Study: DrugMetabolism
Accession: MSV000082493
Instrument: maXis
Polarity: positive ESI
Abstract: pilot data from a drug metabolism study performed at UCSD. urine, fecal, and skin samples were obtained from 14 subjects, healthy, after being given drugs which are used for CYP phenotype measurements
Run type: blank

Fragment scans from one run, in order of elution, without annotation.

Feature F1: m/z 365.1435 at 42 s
-----
83.0163  74
164.9316  44
252.8927  100
274.8979  46
283.9139  51
290.0121  56
304.2281  54
305.9382  49
337.1613  54
-----

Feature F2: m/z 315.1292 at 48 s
-----
105.0303  11
134.9572  6
149.0577  100
150.0607  17
201.9644  4
213.0075  4
253.1067  3
255.0298  7
269.9207  5
292.9126  5
-----

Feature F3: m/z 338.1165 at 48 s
-----
172.0372  85
186.1363  100
200.8542  64
234.9988  100
238.9592  61
255.9485  61
259.9585  73
279.0772  85
332.9333  61
336.0995  67
-----

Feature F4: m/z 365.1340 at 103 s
-----
141.0522  87
233.0757  53
243.0998  57
320.8383  60
331.4106  100
337.0790  60
339.2228  60
-----

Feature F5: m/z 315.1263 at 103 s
-----
149.0574  100
150.0639  23
159.0180  8
192.9077  7
203.9369  5
205.0350  10
213.0078  9
221.0295  7
227.9653  6
278.8975  9
-----

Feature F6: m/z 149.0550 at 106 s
-----
84.9563  8
105.0344  5
107.1005  5
130.9578  8
140.0320  7
149.0585  100
-----

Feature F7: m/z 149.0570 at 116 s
-----
98.9986  6
105.0373  7
122.9181  11
149.0582  100
-----

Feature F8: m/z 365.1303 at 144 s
-----
179.1094  12
210.0041  9
271.0283  7
275.8878  7
280.9504  7
321.9374  11
324.3895  9
333.1943  12
350.9526  7
365.1352  100
-----

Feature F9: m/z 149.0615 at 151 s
-----
96.9989  11
105.0431  7
122.0199  8
130.0774  9
149.0592  100
-----

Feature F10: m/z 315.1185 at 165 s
-----
99.0503  8
105.0309  21
149.0582  100
150.0635  7
158.9963  6
194.9936  6
213.0119  16
254.9421  7
255.9705  8
272.2716  7
-----

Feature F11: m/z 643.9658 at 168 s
-----
216.9256  31
220.9792  44
334.0972  41
349.9137  31
533.2672  40
558.9651  32
569.0197  32
600.9048  32
602.0260  31
641.0043  100
-----

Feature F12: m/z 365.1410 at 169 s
-----
80.9446  7
163.0058  13
182.1311  6
219.0550  6
228.9470  10
247.9577  6
260.9406  6
284.0152  6
305.2394  9
365.1367  100
-----

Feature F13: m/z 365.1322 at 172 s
-----
132.9843  10
185.0786  8
244.9296  9
280.9937  11
307.0756  8
307.2158  10
340.9173  9
345.0265  8
363.1726  9
365.1335  100
-----

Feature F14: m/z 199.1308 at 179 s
-----
133.0066  7
139.0046  5
157.9985  6
158.9611  8
159.9683  5
176.9747  6
189.9289  6
192.9709  16
194.9933  8
199.1316  100
-----

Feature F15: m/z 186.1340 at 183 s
-----
84.9572  14
85.1001  9
112.9749  10
125.1030  8
145.1034  10
163.0000  14
163.1150  100
181.1221  30
181.9503  18
186.1337  8
-----

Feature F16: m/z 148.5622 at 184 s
-----
88.9508  65
105.0304  51
120.0231  33
121.8660  86
132.0036  100
-----

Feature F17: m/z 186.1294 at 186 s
-----
107.0450  9
127.0951  10
128.9450  8
144.9883  16
145.1012  17
145.9399  7
162.9993  8
163.1151  100
163.9436  8
181.1231  11
-----

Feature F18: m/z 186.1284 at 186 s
-----
98.9679  6
127.0832  7
144.9900  16
145.1041  16
146.9597  9
163.1141  100
164.1154  20
181.0123  11
181.1248  63
186.1273  16
-----

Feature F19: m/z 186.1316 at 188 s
-----
75.0244  7
76.9990  6
121.0666  8
127.0934  6
144.9949  9
145.1033  38
163.0039  12
163.1155  100
181.1242  32
186.1324  19
-----

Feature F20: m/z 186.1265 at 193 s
-----
143.9598  8
144.9917  17
145.1060  22
146.1062  9
153.9614  6
163.0042  10
163.1149  100
164.1128  12
174.0567  8
181.1278  16
-----

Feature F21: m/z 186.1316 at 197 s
-----
126.9511  9
127.0912  9
128.0979  7
145.1031  15
153.9610  7
161.0923  8
163.0066  8
163.1148  100
181.1230  31
186.1314  28
-----

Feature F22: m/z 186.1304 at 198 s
-----
79.0148  8
84.9576  8
103.0505  9
143.0830  10
163.0094  21
163.1150  100
164.1015  8
181.0435  12
181.1199  16
186.1282  20
-----

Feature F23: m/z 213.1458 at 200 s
-----
84.0217  8
153.9228  5
164.9865  5
170.9452  9
172.9533  12
189.9543  5
194.0454  5
200.1018  6
213.1473  100
-----

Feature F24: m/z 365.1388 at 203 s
-----
301.0125  11
322.9897  7
326.0086  10
334.0337  6
334.0968  6
335.1136  7
337.9841  7
361.0355  6
363.2203  8
365.1351  100
-----

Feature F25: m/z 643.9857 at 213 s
-----
116.9935  86
183.1022  79
337.0882  86
337.1057  97
437.3221  90
464.8749  83
475.0229  90
477.9814  86
554.5981  100
602.0311  86
-----

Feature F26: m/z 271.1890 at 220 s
-----
83.0207  7
247.1196  8
248.9009  7
251.1969  8
271.1873  100
-----

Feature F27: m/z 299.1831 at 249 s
-----
85.0932  8
123.1160  5
127.1123  8
213.1280  6
220.0463  9
234.8389  6
283.2781  5
294.9477  6
297.2373  6
299.1818  100
-----

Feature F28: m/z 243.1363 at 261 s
-----
141.9628  8
146.9680  7
156.9749  5
168.1167  8
192.0005  9
218.0233  7
243.1356  100
-----

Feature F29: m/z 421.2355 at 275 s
-----
80.9447  19
145.0460  8
146.9795  16
221.0540  15
298.9667  8
321.1501  16
337.1161  8
342.9133  7
372.0071  9
421.2370  100
-----

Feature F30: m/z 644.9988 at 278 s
-----
331.1540  66
331.6644  80
337.1065  69
416.9679  100
479.1303  91
540.8668  77
564.4084  83
584.8765  71
602.3777  100
620.0485  71
-----

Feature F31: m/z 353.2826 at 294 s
-----
75.0226  9
167.1065  11
176.9753  11
181.1355  9
195.0639  8
307.9448  9
310.9378  9
313.2896  13
331.2721  13
331.3102  100
-----

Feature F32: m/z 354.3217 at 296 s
-----
77.0032  12
93.0372  10
99.0434  9
117.0722  18
147.0794  14
313.2919  27
331.3039  82
332.3098  22
349.3068  18
354.3244  100
-----

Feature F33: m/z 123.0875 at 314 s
-----
107.0586  39
123.0910  100
-----

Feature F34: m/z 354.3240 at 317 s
-----
93.0336  11
117.0677  12
131.0894  13
147.0739  11
163.1136  8
313.2968  21
315.2964  10
331.3047  100
332.3023  26
333.3136  10
-----

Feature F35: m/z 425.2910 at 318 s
-----
98.9144  6
236.9962  8
252.0947  7
309.1955  11
311.1151  6
380.0116  8
407.3364  8
410.1775  6
425.2893  100
-----

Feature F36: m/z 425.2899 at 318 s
-----
80.9382  7
180.9926  6
207.0998  7
302.8014  5
366.1525  7
366.2193  7
377.2969  6
378.9727  7
400.8390  6
425.2915  100
-----

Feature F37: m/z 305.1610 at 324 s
-----
148.9992  5
162.9067  4
236.8916  4
252.9049  6
259.2545  4
280.9032  14
289.9269  4
303.1400  7
303.1764  5
305.1584  100
-----

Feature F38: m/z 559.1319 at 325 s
-----
163.0926  2
223.0631  2
225.0589  5
299.0725  3
356.0765  3
357.0692  5
371.1056  3
373.1003  8
374.0969  3
559.1304  100
-----

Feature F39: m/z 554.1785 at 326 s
-----
223.0643  95
224.0635  25
297.0819  26
299.0614  51
355.0760  69
356.0822  24
371.1020  100
372.1046  48
373.0965  34
551.6343  32
-----

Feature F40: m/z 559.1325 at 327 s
-----
163.1133  3
223.0610  5
301.0581  3
356.0712  4
357.0720  14
373.0991  11
433.1497  3
443.2270  4
473.2340  3
559.1329  100
-----

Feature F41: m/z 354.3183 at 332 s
-----
93.0340  10
117.0729  9
131.0875  11
295.1783  10
307.1184  11
313.2921  19
331.3086  100
332.3109  45
351.3108  8
354.3223  39
-----

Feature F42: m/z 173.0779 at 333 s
-----
118.9653  11
130.9322  13
134.9697  7
149.9428  10
151.9400  7
173.0772  100
-----

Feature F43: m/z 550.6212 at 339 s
-----
139.0874  100
261.1071  65
299.3125  96
371.2252  100
380.9859  77
383.1926  69
476.8400  85
499.9727  77
526.6760  92
548.4889  65
-----

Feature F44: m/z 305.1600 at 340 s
-----
80.9436  14
193.8790  6
227.8789  7
247.0695  6
252.8985  6
254.9017  12
280.9066  9
281.9017  6
300.9101  7
305.1589  100
-----

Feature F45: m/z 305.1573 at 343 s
-----
118.1176  6
183.9955  6
214.8317  5
216.8916  6
244.8924  5
262.8904  5
264.9658  5
280.8982  13
282.9021  6
305.1568  100
-----

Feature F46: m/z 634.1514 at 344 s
-----
226.0664  4
299.0595  5
357.0713  11
358.0676  11
360.0807  4
372.1010  5
373.0995  8
374.1065  7
448.1190  4
634.1487  100
-----

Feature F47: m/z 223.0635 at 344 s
-----
153.9707  28
167.9374  22
169.9509  23
177.0593  20
177.9592  43
187.9629  20
200.9723  36
201.9695  29
206.0874  19
223.0656  100
-----

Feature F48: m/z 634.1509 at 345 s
-----
225.0629  5
287.0008  4
299.0757  9
357.0717  8
358.0685  6
371.1018  5
372.0959  8
374.1008  4
376.0941  5
634.1496  100
-----

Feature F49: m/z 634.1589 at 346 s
-----
209.1200  15
223.0128  15
289.0025  19
300.0698  20
321.2036  20
356.0811  38
359.0670  17
371.1056  20
631.4585  24
634.1547  100
-----

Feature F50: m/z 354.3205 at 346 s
-----
77.0018  11
99.0560  11
117.0686  8
131.0874  10
295.2796  11
313.2921  48
331.3007  100
331.3387  8
332.3086  23
354.3230  62
-----

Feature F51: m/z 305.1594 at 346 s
-----
170.1729  11
176.9538  7
218.9017  8
230.8913  8
233.0819  8
243.1308  8
260.8716  8
280.8933  8
299.8907  7
305.1577  100
-----

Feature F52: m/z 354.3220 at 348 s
-----
75.0251  18
103.0754  11
121.0684  14
149.0997  12
205.9921  11
303.2753  11
313.2897  30
331.3038  100
332.3043  36
354.3221  80
-----

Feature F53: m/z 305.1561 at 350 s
-----
113.0568  42
139.0736  38
167.9964  38
181.0825  45
252.9050  40
263.0188  48
282.9018  51
303.1188  46
303.1434  100
303.1836  48
-----

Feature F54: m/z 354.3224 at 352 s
-----
99.0603  14
117.0738  14
133.9648  12
147.0786  28
295.2841  23
313.2929  60
314.3049  15
331.3021  100
332.3048  30
354.3195  74
-----

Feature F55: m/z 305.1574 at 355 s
-----
138.1001  5
201.8770  6
220.8734  5
252.8718  6
252.9004  8
262.1223  6
262.9000  10
279.9269  5
281.9041  5
305.1562  100
-----

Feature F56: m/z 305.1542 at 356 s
-----
191.8922  12
234.8913  10
252.8969  16
254.9000  8
262.8900  14
280.9030  23
282.8978  10
283.9048  10
303.1448  13
305.1583  100
-----

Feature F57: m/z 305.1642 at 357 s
-----
200.9288  73
236.8856  63
252.8848  62
252.9106  97
262.8922  43
270.9256  51
280.9244  73
281.9029  60
282.8911  100
283.9165  65
-----

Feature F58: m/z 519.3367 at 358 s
-----
291.1204  17
292.1155  11
347.1785  80
348.1525  11
348.1780  14
403.2398  100
404.2425  21
459.3028  69
460.3053  33
481.2887  14
-----

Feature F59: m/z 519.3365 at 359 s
-----
235.0517  16
291.1215  23
292.1223  13
347.1797  75
348.1797  23
403.2399  58
404.2452  9
405.2256  9
459.3007  100
460.2988  20
-----

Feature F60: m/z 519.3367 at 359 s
-----
192.9003  11
291.1154  18
347.1741  42
348.1814  31
351.2607  10
403.2443  59
404.2323  19
459.3051  100
472.3784  10
516.3568  13
-----
